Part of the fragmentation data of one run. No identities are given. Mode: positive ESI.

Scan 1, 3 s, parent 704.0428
644.009(100)  645.009(12)

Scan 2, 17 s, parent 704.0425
602.029(7)  644.009(100)  645.014(12)

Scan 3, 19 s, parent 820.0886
199.070(11)  203.010(100)  221.018(10)  644.009(27)

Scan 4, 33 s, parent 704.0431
602.026(4)  644.011(100)  645.014(17)

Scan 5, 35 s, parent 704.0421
602.036(5)  644.008(100)  645.012(11)  646.014(5)

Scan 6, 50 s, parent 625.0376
540.007(11)  558.016(4)  622.029(100)  623.031(20)

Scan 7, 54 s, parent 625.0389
477.991(5)  540.008(11)  622.029(100)  623.031(19)

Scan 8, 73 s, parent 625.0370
477.991(4)  540.007(11)  622.029(100)  623.032(18)

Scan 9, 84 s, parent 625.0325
477.990(5)  540.007(12)  558.017(4)  622.029(100)  623.031(19)

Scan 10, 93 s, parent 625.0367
477.991(4)  540.007(11)  622.029(100)  623.032(20)

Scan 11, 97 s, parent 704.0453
582.012(5)  644.007(100)  645.011(16)

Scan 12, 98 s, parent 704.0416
602.022(10)  644.009(100)  645.016(23)

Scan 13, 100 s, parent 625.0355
477.990(5)  540.007(12)  622.029(100)  623.031(19)

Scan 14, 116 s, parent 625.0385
540.007(11)  622.029(100)  623.032(20)

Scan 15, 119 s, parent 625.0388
477.989(5)  540.006(12)  622.029(100)  623.032(21)

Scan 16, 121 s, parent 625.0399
477.990(4)  540.007(10)  622.029(100)  623.032(20)

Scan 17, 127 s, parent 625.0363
477.990(4)  540.007(11)  622.029(100)  623.032(20)

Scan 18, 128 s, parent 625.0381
540.008(11)  622.029(100)  623.032(20)

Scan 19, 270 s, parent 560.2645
169.989(3)  327.267(2)  560.264(100)

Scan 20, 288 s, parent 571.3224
123.118(30)  145.049(6)  162.076(5)  202.108(23)  241.143(4)  284.191(5)  324.218(32)  325.215(5)  331.190(11)  371.219(100)  372.225(10)  571.325(39)

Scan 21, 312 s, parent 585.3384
102.094(7)  123.117(18)  159.069(8)  176.090(4)  202.108(8)  216.124(100)  217.128(13)  242.138(7)  324.216(7)  371.217(15)  585.337(25)

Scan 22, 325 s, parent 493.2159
181.062(16)  391.148(100)  392.155(26)  393.153(5)  493.215(31)

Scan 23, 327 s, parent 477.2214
138.055(5)  180.052(8)  181.060(23)  183.052(7)  197.054(26)  240.073(17)  241.077(7)  272.064(4)  377.133(91)  378.137(23)  379.141(4)  392.156(100)  393.160(24)  394.165(6)  421.160(75)  422.164(13)  477.221(18)

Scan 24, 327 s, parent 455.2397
107.089(5)  141.065(13)  142.070(5)  149.098(8)  159.077(100)  160.077(7)  167.109(4)  168.109(6)  177.092(10)  195.100(12)  223.096(9)  381.164(6)

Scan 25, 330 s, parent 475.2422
181.060(14)  475.243(100)

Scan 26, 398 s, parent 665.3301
85.029(9)  141.067(40)  159.077(80)  160.080(7)  161.091(5)  165.093(5)  167.106(6)  177.091(11)  193.082(7)  195.100(8)  221.119(29)  222.123(8)  351.157(100)  352.155(17)  353.176(17)  369.167(26)  381.170(35)  382.163(5)  435.249(26)  436.249(9)  591.249(5)  622.046(6)

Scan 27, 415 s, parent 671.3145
219.105(7)  375.149(5)  434.164(8)  586.257(9)  615.249(11)  669.334(100)  671.319(17)

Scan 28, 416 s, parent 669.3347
219.104(3)  586.255(5)  615.250(5)  622.045(5)  669.336(100)

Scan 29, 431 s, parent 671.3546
159.078(23)  163.041(30)  165.056(4)  219.102(100)  220.103(9)  221.116(17)  323.124(4)  435.245(10)  453.255(5)

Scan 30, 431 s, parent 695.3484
159.075(5)  399.160(6)  457.239(8)  639.248(8)  693.335(100)  695.349(84)

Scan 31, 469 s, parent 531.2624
64.979(5)  200.952(5)  375.168(10)  531.259(100)

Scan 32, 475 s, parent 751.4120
140.070(4)  668.330(13)  669.333(5)  697.329(24)  699.324(4)  749.401(13)  751.412(100)

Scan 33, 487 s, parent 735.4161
650.323(6)  652.329(12)  653.335(6)  681.336(6)  733.408(4)  735.418(100)

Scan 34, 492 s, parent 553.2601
419.182(8)  550.631(37)  551.631(22)  553.257(100)

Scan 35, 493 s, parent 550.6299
419.181(12)  550.633(100)

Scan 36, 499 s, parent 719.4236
441.239(2)  719.424(100)

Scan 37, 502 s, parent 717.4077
163.018(5)  392.989(3)  393.992(1)  423.003(13)  441.010(3)  441.223(1)  717.409(100)

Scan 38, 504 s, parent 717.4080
297.074(1)  439.223(2)  715.391(18)  717.408(100)

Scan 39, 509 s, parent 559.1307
184.889(4)  559.132(100)

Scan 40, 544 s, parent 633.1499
223.064(2)  224.064(1)  225.064(1)  227.043(1)  285.011(1)  301.058(1)  341.025(1)  355.067(1)  357.077(2)  358.070(1)  373.101(1)  633.149(100)

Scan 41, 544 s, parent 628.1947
73.047(7)  223.063(38)  224.067(12)  225.044(21)  267.002(9)  269.000(9)  281.052(12)  285.009(27)  299.060(35)  301.066(11)  355.071(100)  356.072(34)  357.065(14)  359.025(12)  360.041(7)  371.102(17)  429.085(9)  431.080(7)

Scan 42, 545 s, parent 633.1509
80.948(4)  357.070(5)  633.150(100)

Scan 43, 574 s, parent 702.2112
149.045(13)  223.064(51)  225.043(19)  281.051(26)  282.052(15)  283.048(9)  285.010(33)  297.082(18)  299.062(26)  301.061(10)  341.021(30)  342.023(12)  355.070(100)  356.071(36)  357.070(22)  359.031(25)  361.027(9)  371.098(25)  372.101(15)  373.097(10)  429.087(11)  431.088(13)

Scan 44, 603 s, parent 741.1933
147.066(37)  149.046(31)  167.055(17)  221.084(20)  225.044(29)  239.096(18)  240.099(10)  281.051(52)  299.064(100)  300.063(29)  326.966(12)  341.021(32)  342.020(9)  344.980(14)  345.980(10)  355.069(12)  356.072(10)  359.031(41)  360.029(18)  415.038(29)  416.038(11)  429.089(13)

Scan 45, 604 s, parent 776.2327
223.066(63)  225.048(30)  226.047(12)  281.050(20)  285.013(31)  299.060(32)  300.067(15)  301.070(20)  341.018(21)  355.071(100)  356.071(13)  357.069(51)  359.033(30)  360.034(18)  371.101(50)  373.082(12)  415.035(18)  429.089(50)  430.089(14)  445.124(12)

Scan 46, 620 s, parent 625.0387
477.991(5)  540.007(11)  622.029(100)  623.032(20)

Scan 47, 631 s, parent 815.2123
147.066(13)  149.045(20)  207.033(8)  221.085(33)  225.044(13)  239.096(38)  240.095(9)  281.051(32)  282.057(10)  285.011(27)  286.009(8)  299.060(40)  300.066(7)  301.059(10)  341.020(13)  355.071(100)  356.071(33)  357.067(28)  359.030(23)  360.031(8)  415.035(26)  429.088(12)

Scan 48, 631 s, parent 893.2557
149.046(8)  221.085(10)  223.064(12)  239.095(10)  281.052(13)  282.052(6)  285.010(10)  299.062(25)  300.061(6)  341.017(14)  355.070(100)  356.072(33)  357.069(16)  359.027(18)  360.029(9)  361.029(6)  371.101(27)  372.103(7)  373.087(7)  429.091(25)  430.089(9)  445.122(7)

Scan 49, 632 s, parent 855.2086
147.068(7)  190.907(6)  223.064(8)  281.047(7)  285.010(7)  299.059(8)  301.063(8)  355.070(25)  356.071(22)  357.069(20)  359.039(9)  371.102(10)  431.087(8)  432.083(7)  445.111(5)  855.204(100)

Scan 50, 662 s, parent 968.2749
149.046(12)  221.084(14)  223.066(18)  225.046(15)  239.097(16)  281.052(18)  285.008(19)  299.063(37)  300.064(10)  341.018(22)  355.070(100)  356.071(48)  357.069(29)  359.028(30)  360.031(19)  371.099(43)  372.103(21)  429.089(68)  430.091(19)  431.089(25)  445.118(29)  503.113(12)

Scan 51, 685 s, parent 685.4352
685.435(100)

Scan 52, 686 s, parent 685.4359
685.435(100)

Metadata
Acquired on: maXis
Run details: run type: blank; method: C18 RP-UHPLC, positive, Bruker maXis Impact
Study: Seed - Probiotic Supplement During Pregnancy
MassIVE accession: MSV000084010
